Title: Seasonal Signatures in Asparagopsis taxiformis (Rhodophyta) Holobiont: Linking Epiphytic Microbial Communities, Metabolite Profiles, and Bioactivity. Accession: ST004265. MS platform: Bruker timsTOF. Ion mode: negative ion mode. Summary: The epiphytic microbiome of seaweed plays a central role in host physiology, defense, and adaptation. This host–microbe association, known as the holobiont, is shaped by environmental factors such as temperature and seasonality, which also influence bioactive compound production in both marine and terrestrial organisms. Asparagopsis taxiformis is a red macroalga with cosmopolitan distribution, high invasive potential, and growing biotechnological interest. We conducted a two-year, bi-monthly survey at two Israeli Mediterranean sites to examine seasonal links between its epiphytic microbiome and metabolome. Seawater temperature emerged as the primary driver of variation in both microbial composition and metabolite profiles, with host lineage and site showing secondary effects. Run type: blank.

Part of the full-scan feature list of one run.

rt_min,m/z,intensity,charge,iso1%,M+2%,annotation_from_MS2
10.51,719.550,3.6e3,1,48,-,
10.51,638.288,2.9e3,-,-,-,
10.51,823.646,2.4e3,1,54,-,
10.51,731.437,2.1e3,-,-,-,
10.51,979.462,1.9e3,-,-,-,
10.51,842.477,1.7e3,-,-,-,
10.51,719.599,1.6e3,-,-,-,
10.54,718.315,8.4e5,1,31,6,C37H42F2N7O6-
10.54,704.300,4.2e5,1,31,5,
10.54,312.291,2.1e5,1,21,2,
10.54,423.028,4.5e4,1,12,-,
10.54,587.340,3.6e4,1,43,53,
10.54,598.275,9.4e3,1,34,-,
10.54,658.288,5.3e3,1,37,-,
10.54,515.282,4.1e3,-,-,-,
10.54,578.269,4.1e3,1,40,-,
10.54,537.396,3.1e3,-,-,-,
10.54,517.281,2.4e3,-,-,-,
10.54,480.307,1.9e3,-,-,-,
10.54,421.149,1.8e3,-,-,-,
10.57,409.012,1.1e4,-,-,-,
10.57,804.500,3.4e3,-,-,-,
10.57,706.584,2.7e3,-,-,-,
10.57,647.306,2.7e3,-,-,-,
10.57,746.346,2.3e3,-,-,-,
10.57,719.488,1.7e3,-,-,-,
10.61,389.309,3.0e5,1,28,6,
10.61,375.294,9.5e4,1,28,-,
10.61,864.522,4.7e3,1,51,-,
10.61,419.152,3.8e3,-,-,-,
10.61,723.497,2.1e3,-,-,-,
10.61,199.171,2.1e3,-,-,-,
10.61,721.499,2.1e3,-,-,-,
10.61,612.386,1.6e3,-,-,-,
10.64,331.286,8.3e3,-,-,-,
10.64,850.506,3.6e3,1,50,-,
10.64,717.610,3.1e3,1,72,-,
10.64,433.264,2.1e3,-,-,-,
10.64,621.482,2.0e3,-,-,-,
10.64,395.389,1.8e3,-,-,-,
10.64,345.283,1.6e3,-,-,-,
10.67,619.484,2.1e4,-,-,-,
10.67,417.341,1.2e4,1,35,-,
10.67,611.330,1.1e4,-,-,-,
10.67,662.328,1.1e4,1,36,-,
10.67,547.422,8.8e3,-,-,-,
10.67,648.312,8.8e3,1,37,-,
10.67,668.319,7.3e3,1,38,-,
10.67,682.334,5.5e3,1,33,-,
10.67,561.438,4.4e3,1,45,-,
10.67,328.286,4.1e3,-,-,-,
10.67,487.269,2.6e3,-,-,-,
10.67,383.175,2.3e3,-,-,-,
10.67,1174.763,2.1e3,-,-,-,
10.67,710.266,1.8e3,-,-,-,
10.67,627.521,1.7e3,-,-,-,
10.67,487.365,1.7e3,-,-,-,
10.70,533.407,2.5e5,1,41,14,
10.70,734.310,5.2e3,1,41,-,
10.70,730.628,4.3e3,1,46,-,
10.70,596.377,2.0e3,-,-,-,
10.70,531.373,1.7e3,-,-,-,
10.70,404.328,1.7e3,-,-,-,
10.70,528.451,1.7e3,-,-,-,
10.73,701.594,4.2e5,1,53,19,
10.73,473.385,3.5e5,1,37,12,
10.73,519.391,2.9e5,1,38,-,
10.73,641.573,8.5e4,1,52,19,
10.73,1175.776,2.8e4,1,76,37,
10.73,551.363,2.7e4,1,42,22,
10.73,597.368,6.4e3,1,43,25,
10.73,539.327,4.9e3,1,45,-,
10.73,221.067,4.3e3,-,-,-,
10.73,1119.714,4.0e3,1,73,-,
10.73,723.454,3.6e3,-,-,-,
10.73,680.620,2.6e3,-,-,-,
10.76,617.482,9.3e4,1,53,-,
10.76,449.295,7.7e4,1,39,-,
10.76,533.352,6.8e4,1,42,19,
10.76,434.309,3.5e4,1,24,-,
10.76,785.670,2.8e4,1,63,29,
10.76,594.376,1.2e4,-,-,-,
10.76,620.484,7.3e3,-,-,-,
10.76,705.590,6.8e3,-,-,-,
10.76,409.311,6.4e3,-,-,-,
10.76,663.488,6.3e3,-,-,-,
10.76,479.305,4.7e3,-,-,-,
10.76,761.576,3.4e3,1,61,43,
10.76,443.142,2.5e3,-,-,-,
10.76,1211.753,2.4e3,1,98,71,
10.76,511.260,2.3e3,-,-,-,
10.76,1173.760,2.3e3,-,-,-,
10.76,702.304,1.8e3,-,-,-,
10.76,669.604,1.8e3,-,-,-,
10.80,715.609,1.2e4,-,-,-,
10.80,732.295,4.4e3,-,-,-,
10.80,501.417,4.0e3,1,43,-,
10.80,525.311,3.9e3,1,46,-,
10.80,527.447,3.4e3,-,-,-,
10.80,611.383,3.3e3,-,-,-,
10.80,726.625,1.9e3,-,-,-,
10.80,645.514,1.7e3,-,-,-,
10.80,846.639,1.7e3,-,-,-,
10.83,687.579,3.8e5,1,56,21,
10.83,654.303,6.4e4,1,29,5,
10.83,162.983,1.9e4,-,-,-,
10.83,534.303,6.0e3,-,-,-,
10.83,307.196,5.0e3,-,-,-,
10.83,591.431,1.9e3,-,-,-,
10.83,253.094,1.7e3,-,-,-,
10.83,170.845,1.6e3,-,-,-,
10.85,239.078,3.7e4,1,17,14,
10.85,403.325,5.4e3,-,-,-,
10.85,549.384,5.4e3,1,48,-,
10.85,678.452,4.8e3,-,-,-,
10.85,366.166,4.7e3,-,-,-,
10.85,548.425,4.2e3,-,-,-,
10.85,738.471,2.4e3,-,-,-,
10.85,626.572,2.2e3,-,-,-,
10.85,196.843,2.2e3,-,-,-,
10.88,729.626,8.1e3,-,-,-,
10.88,509.262,6.9e3,1,47,-,
10.88,595.376,5.7e3,-,-,-,
10.88,536.354,4.1e3,-,-,-,
10.88,605.446,2.5e3,-,-,-,
10.88,367.162,2.5e3,-,-,-,
10.88,130.993,1.8e3,-,-,-,
10.90,593.374,2.7e4,-,-,-,
10.90,691.581,6.4e3,1,25,-,
10.90,581.358,4.9e3,-,-,-,
10.90,172.958,3.9e3,-,-,-,
10.90,717.574,1.8e3,-,-,-,
10.93,365.164,1.4e4,-,-,-,
10.93,677.449,7.6e3,-,-,-,
10.93,831.675,7.4e3,1,67,32,
10.93,612.332,5.4e3,-,-,-,
10.93,299.045,4.0e3,-,-,-,
10.93,671.297,2.1e3,-,-,-,
10.93,681.624,1.9e3,-,-,-,
10.93,779.576,1.7e3,-,-,-,
10.93,625.400,1.7e3,-,-,-,
10.95,845.636,2.9e3,-,-,-,
10.95,523.393,2.1e3,-,-,-,
10.95,724.456,2.1e3,-,-,-,
10.95,237.099,2.0e3,-,-,-,
10.95,132.924,1.8e3,-,-,-,
10.95,740.641,1.7e3,-,-,-,
10.95,763.515,1.6e3,-,-,-,
10.98,282.281,3.6e4,1,20,-,
10.98,484.306,3.6e4,1,24,-,
10.98,672.274,8.2e3,1,32,-,
10.98,720.297,5.0e3,1,31,-,
10.98,485.272,5.0e3,1,44,-,
10.98,357.320,4.0e3,-,-,-,
10.98,359.014,2.9e3,-,-,-,
10.98,288.779,2.1e3,-,-,-,
10.98,582.359,1.8e3,-,-,-,
10.98,325.185,1.7e3,-,-,-,
10.98,381.374,1.7e3,-,-,-,
10.98,749.543,1.6e3,-,-,-,
11.01,686.309,1.8e5,1,31,6,
11.01,126.905,1.3e5,-,-,-,
11.01,700.324,1.3e5,1,33,7,
11.01,529.463,8.0e4,1,40,8,
11.01,516.288,1.2e4,1,32,-,
11.01,640.303,8.0e3,1,33,-,
11.01,677.282,7.5e3,-,-,-,
11.01,716.611,7.0e3,-,-,-,
11.01,476.276,6.1e3,1,28,-,
11.01,141.017,5.4e3,-,-,-,
11.01,644.576,5.1e3,-,-,-,
11.01,496.282,4.5e3,-,-,-,
11.01,737.470,4.0e3,-,-,-,
11.01,788.673,3.2e3,-,-,-,
11.01,669.300,3.1e3,1,53,-,
11.01,556.301,3.0e3,-,-,-,
11.01,172.843,2.8e3,-,-,-,
11.01,405.037,2.7e3,-,-,-,
11.01,165.041,2.4e3,-,-,-,
11.01,365.219,2.3e3,-,-,-,
11.01,569.282,2.1e3,-,-,-,
11.01,773.633,2.0e3,-,-,-,
11.01,391.022,2.0e3,-,-,-,
11.01,425.185,2.0e3,-,-,-,
11.01,101.924,1.8e3,-,-,-,
11.01,536.295,1.7e3,-,-,-,
11.04,579.358,2.6e4,-,-,-,
11.04,161.100,8.8e3,1,11,-,
11.04,678.278,7.4e3,1,39,-,
11.04,114.949,3.3e3,-,-,-,
11.04,858.488,2.9e3,-,-,-,
11.04,679.450,2.7e3,-,-,-,
11.04,144.965,2.0e3,-,-,-,
11.04,311.117,1.9e3,-,-,-,
11.04,671.351,1.8e3,-,-,-,
11.04,456.270,1.7e3,-,-,-,
11.04,667.581,1.6e3,-,-,-,
11.07,115.921,6.2e3,-,-,-,
11.07,613.329,3.4e3,-,-,-,
11.07,664.490,3.3e3,-,-,-,
11.07,549.423,1.9e3,-,-,-,
11.09,116.929,1.0e6,-,-,-,
11.09,117.929,1.2e5,-,-,-,
11.09,114.934,5.0e4,-,-,-,
11.09,130.944,1.6e4,-,-,-,
11.09,158.939,9.2e3,-,-,-,
11.09,813.572,8.4e3,1,53,-,
11.09,799.558,6.3e3,1,46,-,
11.09,759.508,5.0e3,1,66,-,
11.09,652.564,3.2e3,1,55,-,
11.09,759.618,2.8e3,1,66,-,
11.09,841.603,2.3e3,-,-,-,
11.09,674.289,1.9e3,-,-,-,
11.09,871.486,1.6e3,-,-,-,
11.11,580.360,1.1e4,-,-,-,
11.11,789.529,3.7e3,1,54,-,
11.11,380.714,2.8e3,-,-,-,
11.11,735.527,2.4e3,-,-,-,
11.11,123.902,1.9e3,-,-,-,
11.11,172.911,1.8e3,-,-,-,
11.11,724.498,1.7e3,-,-,-,
11.13,311.296,6.9e3,-,-,-,
11.13,666.579,2.9e3,-,-,-,
11.13,657.335,2.1e3,-,-,-,
11.15,821.646,4.3e3,1,60,-,
11.15,154.948,3.9e3,-,-,-,
11.15,198.840,1.8e3,-,-,-,
11.15,761.512,1.6e3,-,-,-,
11.15,827.588,1.6e3,-,-,-,
11.17,100.926,7.6e3,-,-,-,
11.17,196.843,2.2e3,-,-,-,
11.17,292.892,2.0e3,-,-,-,
11.19,182.989,5.1e3,-,-,-,
11.19,409.405,3.2e3,-,-,-,
11.19,131.945,2.2e3,-,-,-,
11.21,101.934,4.3e3,-,-,-,
11.21,325.010,3.2e3,-,-,-,
11.21,337.312,2.4e3,-,-,-,
11.23,100.934,3.3e4,-,-,-,
11.23,708.407,2.8e3,-,-,-,
11.25,434.309,2.2e4,1,28,-,
11.25,343.020,3.2e3,-,-,-,
11.25,232.925,2.0e3,-,-,-,
11.25,638.308,1.7e3,-,-,-,
11.28,668.318,8.6e3,1,37,-,
11.28,682.333,5.9e3,1,32,-,
11.28,662.328,3.2e3,-,-,-,
11.28,536.317,2.4e3,-,-,-,
11.30,690.283,9.7e4,1,29,6,
11.30,676.270,4.9e4,1,29,-,
11.30,284.260,2.9e4,1,20,-,
11.30,666.239,8.0e3,1,29,44,
11.30,722.424,1.7e3,-,-,-,
11.33,254.250,2.8e3,-,-,-,
11.37,658.278,2.7e4,1,32,-,
11.37,672.294,1.7e4,1,37,-,
11.37,678.277,5.4e3,1,39,-,
11.37,648.249,2.3e3,-,-,-,
11.37,391.022,2.3e3,-,-,-,
11.37,326.271,1.6e3,-,-,-,
11.37,536.295,1.6e3,-,-,-,
11.40,686.309,1.6e5,1,30,6,
11.40,700.325,8.6e4,1,33,6,
11.40,680.318,1.4e4,1,35,-,
11.40,516.288,1.1e4,-,-,-,
11.40,666.302,7.4e3,1,37,-,
11.40,496.283,4.0e3,-,-,-,
11.40,556.301,3.2e3,-,-,-,
11.40,405.037,3.0e3,-,-,-,
11.40,345.016,2.3e3,-,-,-,
11.40,332.296,1.9e3,-,-,-,
11.42,640.303,7.5e3,1,30,-,
11.42,476.276,4.7e3,1,34,-,
11.42,305.004,2.6e3,-,-,-,
11.53,196.902,9.2e3,-,-,-,
11.53,234.921,1.8e3,-,-,-,
11.53,197.902,1.6e3,-,-,-,
11.55,236.916,8.4e3,-,-,-,
11.55,238.912,5.9e3,-,-,-,
11.58,198.898,1.2e4,-,-,-,
11.58,214.860,2.7e3,-,-,-,
11.60,199.898,2.6e3,-,-,-,
11.62,174.887,7.1e3,-,-,-,
11.62,217.854,4.9e3,-,-,-,
11.62,176.949,2.8e3,-,-,-,
11.62,174.954,2.0e3,-,-,-,
11.64,118.925,4.2e4,-,-,-,
11.64,119.924,4.5e3,-,-,-,
11.64,280.868,3.0e3,-,-,-,
11.64,318.885,2.8e3,-,-,-,
11.64,420.972,2.4e3,-,-,-,
11.64,320.881,2.3e3,-,-,-,
11.64,202.891,2.3e3,-,-,-,
11.64,156.944,1.7e3,-,-,-,
11.67,136.892,4.0e4,-,-,-,
11.67,122.970,2.3e4,-,-,-,
11.67,216.854,2.0e4,-,-,-,
11.67,135.895,1.5e4,-,-,-,
11.67,201.893,6.0e3,-,-,-,
11.67,511.183,4.4e3,1,38,-,
11.67,176.885,3.2e3,-,-,-,
11.67,240.908,2.8e3,-,-,-,
11.67,100.968,2.8e3,-,-,-,
11.67,338.762,2.7e3,-,-,-,
11.69,276.875,5.0e4,-,-,-,
11.69,200.893,3.2e4,-,-,-,
11.69,278.872,1.4e4,-,-,-,
11.69,178.945,7.5e3,-,-,-,
11.69,132.900,6.4e3,-,-,-,
11.69,180.941,5.4e3,-,-,-,
11.69,279.871,3.8e3,-,-,-,
11.69,360.839,3.7e3,-,-,-,
11.69,416.815,3.5e3,1,37,-,
11.69,199.851,2.9e3,-,-,-,
11.69,160.935,1.7e3,-,-,-,
11.69,340.833,1.7e3,-,-,-,
11.69,300.875,1.6e3,-,-,-,
11.71,134.895,1.2e5,-,-,-,
11.71,277.875,1.1e4,-,-,-,
11.71,137.892,4.9e3,-,-,-,
11.71,418.811,3.9e3,1,32,44,
11.71,316.780,3.3e3,-,-,-,
11.71,436.821,3.0e3,-,-,-,
11.71,257.847,2.4e3,-,-,-,
11.71,438.818,2.2e3,-,-,-,
11.71,218.853,2.1e3,-,-,-,
11.71,180.842,2.0e3,-,-,-,
11.73,256.847,9.3e3,-,-,-,
11.73,294.832,3.3e3,-,-,-,
11.75,226.831,8.6e3,1,14,-,
11.75,356.848,2.4e3,-,-,-,
11.75,178.845,1.8e3,-,-,-,
11.77,354.854,3.8e3,-,-,-,
11.77,196.869,3.6e3,-,-,-,
11.80,672.294,1.6e3,-,-,-,
11.84,274.880,6.0e3,-,-,-,
11.84,134.973,1.8e3,-,-,-,
11.86,236.862,1.9e3,-,-,-,
11.86,302.834,1.8e3,-,-,-,
11.88,119.947,1.9e3,-,-,-,
11.89,286.891,4.3e3,-,-,-,
11.89,408.799,1.9e3,-,-,-,
11.91,352.861,5.8e3,-,-,-,
11.91,118.952,2.5e3,-,-,-,
11.91,342.827,1.6e3,-,-,-,
11.93,246.899,4.6e3,-,-,-,
11.93,392.855,3.6e3,-,-,-,
11.93,180.927,2.3e3,-,-,-,
11.93,116.973,1.8e3,-,-,-,
11.95,138.911,5.9e3,-,-,-,
11.95,429.214,2.9e3,-,-,-,
11.99,156.921,3.7e3,-,-,-,
11.99,394.853,1.6e3,-,-,-,
12.03,458.828,2.5e3,-,-,-,
12.03,300.811,1.6e3,-,-,-,
12.05,194.906,5.1e4,-,-,-,
12.05,240.871,3.4e3,-,-,-,
12.05,234.873,1.9e3,-,-,-,
12.05,242.874,1.7e3,-,-,-,
12.07,178.903,6.0e3,-,-,-,
12.07,162.894,2.3e3,-,-,-,
12.07,237.871,2.2e3,-,-,-,
12.07,159.894,2.0e3,-,-,-,
12.07,160.893,1.6e3,-,-,-,
12.08,176.896,6.0e3,-,-,-,
12.08,238.871,2.5e3,-,-,-,
12.10,195.906,8.9e3,-,-,-,
12.10,284.868,5.2e3,-,-,-,
12.10,562.769,2.1e3,-,-,-,
12.10,132.924,1.8e3,-,-,-,
12.12,192.912,3.2e3,-,-,-,
12.12,580.813,1.6e3,-,-,-,
12.14,244.875,9.2e3,-,-,-,
12.17,718.762,2.5e3,-,-,-,
12.17,416.900,2.5e3,-,-,-,
12.17,368.849,2.0e3,-,-,-,
12.19,400.869,2.6e4,-,-,-,
12.19,506.833,9.8e3,-,-,-,
12.19,612.798,7.1e3,-,-,-,
12.19,350.840,5.2e3,-,-,-,
12.19,390.832,4.6e3,-,-,-,
12.19,310.936,2.7e3,-,-,-,
12.19,428.861,1.6e3,-,-,-,
12.21,294.904,1.7e4,-,-,-,
12.21,440.861,1.4e4,-,-,-,
12.21,367.883,4.4e3,-,-,-,
12.21,522.807,2.2e3,-,-,-,
12.21,417.862,1.9e3,-,-,-,
12.21,579.813,1.8e3,-,-,-,
12.21,665.780,1.6e3,-,-,-,
12.23,334.897,2.5e4,-,-,-,
12.23,376.907,3.3e3,-,-,-,
12.23,496.797,3.0e3,-,-,-,
12.23,824.726,2.9e3,-,-,-,
12.23,395.851,2.4e3,-,-,-,
12.23,403.823,2.0e3,-,-,-,
12.23,562.800,1.9e3,-,-,-,
12.23,559.816,1.7e3,-,-,-,
12.24,347.887,5.7e3,-,-,-,
12.24,546.826,4.9e3,-,-,-,
